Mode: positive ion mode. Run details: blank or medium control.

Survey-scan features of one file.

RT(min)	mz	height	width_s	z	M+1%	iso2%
5.19	83.000	7.2e3	14	-	-	-
5.23	113.035	1.5e4	58	-	-	-
5.23	208.934	1.3e4	32	-	-	-
5.23	385.196	1.1e4	30	-	-	-
5.23	209.128	1.0e4	43	-	-	-
5.26	100.051	2.2e4	35	-	-	-
5.26	154.072	2.0e4	48	-	-	-
5.26	156.040	1.8e4	140	-	-	-
5.26	168.138	1.8e4	28	-	-	-
5.26	150.128	1.6e4	32	-	-	-
5.26	162.076	1.3e4	16	-	-	-
5.26	137.046	1.2e4	44	-	-	-
5.26	212.128	1.1e4	14	-	-	-
5.29	207.124	5.3e4	423	-	-	-
5.29	86.097	3.1e4	97	-	-	-
5.29	340.164	3.1e4	81	-	-	-
5.29	181.122	1.5e4	18	-	-	-
5.29	235.180	9.0e3	22	-	-	-
5.32	240.144	1.5e4	77	-	-	-
5.32	214.126	1.1e4	16	-	-	-
5.36	87.056	1.1e5	296	-	-	-
5.36	212.105	3.4e4	42	-	-	-
5.36	166.107	2.3e4	44	-	-	-
5.36	185.627	1.6e4	62	-	-	-
5.36	158.137	1.6e4	169	-	-	-
5.36	197.128	1.3e4	48	-	-	-
5.36	238.180	1.3e4	20	-	-	-
5.36	159.157	1.0e4	24	-	-	-
5.36	125.038	9.8e3	26	-	-	-
5.39	432.280	1.4e4	93	-	-	-
5.39	127.095	1.3e4	75	-	-	-
5.39	133.076	1.1e4	26	-	-	-
5.43	147.076	1.5e4	14	-	-	-
5.43	378.358	1.4e4	14	-	-	-
5.43	155.048	1.4e4	18	-	-	-
5.43	160.133	9.7e3	20	-	-	-
5.46	186.160	1.9e4	136	-	-	-
5.46	227.211	1.5e4	219	-	-	-
5.46	190.050	1.5e4	38	-	-	-
5.46	198.008	1.1e4	62	-	-	-
5.46	176.078	1.1e4	44	-	-	-
5.46	171.076	1.0e4	16	-	-	-
5.46	171.102	9.3e3	10	-	-	-
5.49	142.050	1.2e4	40	-	-	-
5.49	171.120	1.1e4	26	-	-	-
5.49	119.086	1.1e4	16	-	-	-
5.52	118.082	2.5e4	20	-	-	-
5.52	274.274	1.3e4	44	-	-	-
5.52	163.123	1.1e4	57	-	-	-
5.52	353.219	9.1e3	16	-	-	-
5.56	148.097	3.9e4	192	-	-	-
5.56	154.097	1.9e4	10	-	-	-
5.56	167.101	1.3e4	18	-	-	-
5.56	202.963	1.2e4	20	-	-	-
5.56	195.138	1.0e4	28	-	-	-
5.56	284.286	7.4e3	18	-	-	-
5.59	118.065	3.3e4	170	-	-	-
5.59	213.094	3.1e4	194	-	-	-
5.59	140.070	1.8e4	36	-	-	-
5.59	536.164	1.4e4	198	-	-	-
5.59	116.144	1.3e4	18	-	-	-
5.59	118.050	1.1e4	20	-	-	-
5.59	202.144	1.0e4	37	-	-	-
5.59	119.093	8.9e3	40	-	-	-
5.59	132.066	8.0e3	14	-	-	-
5.62	244.133	1.4e4	18	-	-	-
5.62	173.100	9.4e3	12	-	-	-
5.65	131.081	3.5e4	447	-	-	-
5.68	111.017	1.7e4	71	-	-	-
5.68	231.124	1.5e4	38	-	-	-
5.68	424.186	1.4e4	75	-	-	-
5.68	117.983	9.7e3	14	-	-	-
5.68	244.118	9.5e3	20	-	-	-
5.72	81.047	1.6e4	20	-	-	-
5.72	194.129	1.6e4	112	-	-	-
5.72	124.084	1.4e4	44	-	-	-
5.72	150.066	1.3e4	43	-	-	-
5.72	193.143	1.3e4	48	-	-	-
5.72	182.092	1.2e4	49	-	-	-
5.72	194.102	1.2e4	26	-	-	-
5.72	245.097	1.0e4	16	-	-	-
5.75	445.164	3.2e4	123	-	-	-
5.75	118.082	2.8e4	81	-	-	-
5.75	120.091	2.5e4	99	-	-	-
5.75	98.072	2.0e4	104	-	-	-
5.75	128.126	1.6e4	18	-	-	-
5.75	163.086	1.4e4	62	-	-	-
5.75	124.097	9.8e3	12	-	-	-
5.75	91.055	8.7e3	14	-	-	-
5.75	208.108	7.9e3	16	-	-	-
5.79	130.074	1.3e4	112	-	-	-
5.79	144.081	1.1e4	87	-	-	-
5.79	144.066	1.1e4	18	-	-	-
5.79	200.147	1.1e4	16	-	-	-
5.79	179.118	1.0e4	18	-	-	-
5.82	114.055	1.3e4	102	-	-	-
5.82	203.081	1.2e4	22	-	-	-
5.82	134.092	1.2e4	65	-	-	-
5.82	197.128	1.0e4	20	-	-	-
5.82	113.035	9.1e3	16	-	-	-
5.82	132.081	8.5e3	16	-	-	-
5.85	119.084	2.0e4	111	-	-	-
5.85	236.073	1.7e4	221	-	-	-
5.85	177.062	1.6e4	101	-	-	-
5.85	182.118	1.4e4	45	-	-	-
5.85	162.076	1.0e4	18	-	-	-
5.85	251.154	8.9e3	28	-	-	-
5.85	118.190	8.9e3	22	-	-	-
5.89	90.038	1.6e4	81	-	-	-
5.89	124.040	1.3e4	95	-	-	-
5.89	152.100	1.2e4	35	-	-	-
5.89	168.077	1.2e4	63	-	-	-
5.89	476.306	1.1e4	38	-	-	-
5.89	150.128	1.1e4	18	-	-	-
5.89	112.040	8.9e3	16	-	-	-
5.92	118.091	3.1e4	48	-	-	-
5.92	155.048	1.4e4	98	-	-	-
5.92	122.060	1.3e4	148	-	-	-
5.92	184.133	1.3e4	34	-	-	-
5.92	192.997	9.8e3	28	-	-	-
5.92	193.170	9.6e3	16	-	-	-
5.92	166.117	8.4e3	22	-	-	-
5.95	184.108	1.1e4	41	-	-	-
5.95	144.077	9.3e3	16	-	-	-
5.95	96.058	8.2e3	30	-	-	-
5.95	139.112	8.1e3	24	-	-	-
5.98	95.024	1.0e5	168	-	-	-
5.98	76.076	4.9e4	249	-	-	-
5.98	181.122	1.2e4	16	-	-	-
5.98	204.123	7.9e3	32	-	-	-
6.02	206.102	1.9e4	145	-	-	-
6.02	150.077	1.0e4	16	-	-	-
6.02	299.160	9.1e3	14	-	-	-
6.05	82.042	1.0e4	24	-	-	-
6.08	119.085	1.6e4	72	-	-	-
6.08	137.046	1.6e4	12	-	-	-
6.08	160.133	1.2e4	32	-	-	-
6.08	275.090	1.1e4	38	-	-	-
6.08	170.092	9.5e3	20	-	-	-
6.12	140.070	1.5e4	32	-	-	-
6.15	107.071	1.7e4	115	-	-	-
6.18	224.128	1.2e4	22	-	-	-
6.18	93.045	1.2e4	24	-	-	-
6.18	176.092	1.1e4	16	-	-	-
6.18	278.247	1.0e4	16	-	-	-
6.22	188.092	2.7e4	153	-	-	-
6.22	83.058	2.4e4	34	-	-	-
6.22	235.080	2.2e4	282	-	-	-
6.22	299.277	1.4e4	209	-	-	-
6.22	162.076	1.2e4	30	-	-	-
6.22	100.087	1.1e4	12	-	-	-
6.25	252.144	1.4e4	48	-	-	-
6.25	122.547	1.3e4	28	-	-	-
6.25	224.185	1.2e4	44	-	-	-
6.25	216.099	1.2e4	24	-	-	-
6.25	147.022	8.2e3	22	-	-	-
6.28	118.083	2.8e4	14	-	-	-
6.28	140.070	1.3e4	12	-	-	-
6.28	148.039	1.1e4	56	-	-	-
6.28	213.112	8.8e3	16	-	-	-
6.32	112.062	2.7e4	100	-	-	-
6.32	170.129	1.2e4	20	-	-	-
6.32	81.070	1.1e4	28	-	-	-
6.32	90.093	1.1e4	16	-	-	-
6.32	359.136	8.4e3	16	-	-	-
6.35	371.029	2.8e4	118	-	-	-
6.35	116.144	2.2e4	32	-	-	-
6.35	140.045	1.2e4	112	-	-	-
6.35	126.078	1.2e4	74	-	-	-
6.35	182.092	1.1e4	12	-	-	-
6.35	173.128	1.1e4	14	-	-	-
6.35	179.064	9.8e3	26	-	-	-
6.38	212.104	2.7e4	32	-	-	-
6.38	103.131	1.6e4	119	-	-	-
6.38	244.154	1.2e4	24	-	-	-
6.38	199.169	9.8e3	42	-	-	-
6.41	156.991	9.9e4	280	-	-	-
6.41	185.627	1.5e4	52	-	-	-
6.41	200.013	1.4e4	66	-	-	-
6.41	195.138	1.3e4	38	-	-	-
6.41	144.077	1.0e4	80	-	-	-
6.41	128.126	1.0e4	18	-	-	-
6.45	123.055	1.2e5	136	-	-	-
6.45	169.170	2.7e4	107	-	-	-
6.45	141.051	1.4e4	51	-	-	-
6.45	139.069	1.3e4	76	-	-	-
6.45	170.056	1.0e4	36	-	-	-
6.45	373.024	1.0e4	30	-	-	-
6.48	118.123	4.2e4	99	-	-	-
6.48	118.091	3.1e4	34	-	-	-
6.48	87.092	1.4e4	40	-	-	-
6.48	171.120	9.1e3	20	-	-	-
6.51	177.062	1.1e4	44	-	-	-
6.51	124.097	1.0e4	30	-	-	-
6.51	212.033	9.9e3	20	-	-	-
6.55	222.112	2.8e4	68	-	-	-
6.55	365.206	1.4e4	124	-	-	-
6.55	133.076	1.3e4	162	-	-	-
6.55	145.985	1.1e4	20	-	-	-
6.55	179.118	1.0e4	18	-	-	-
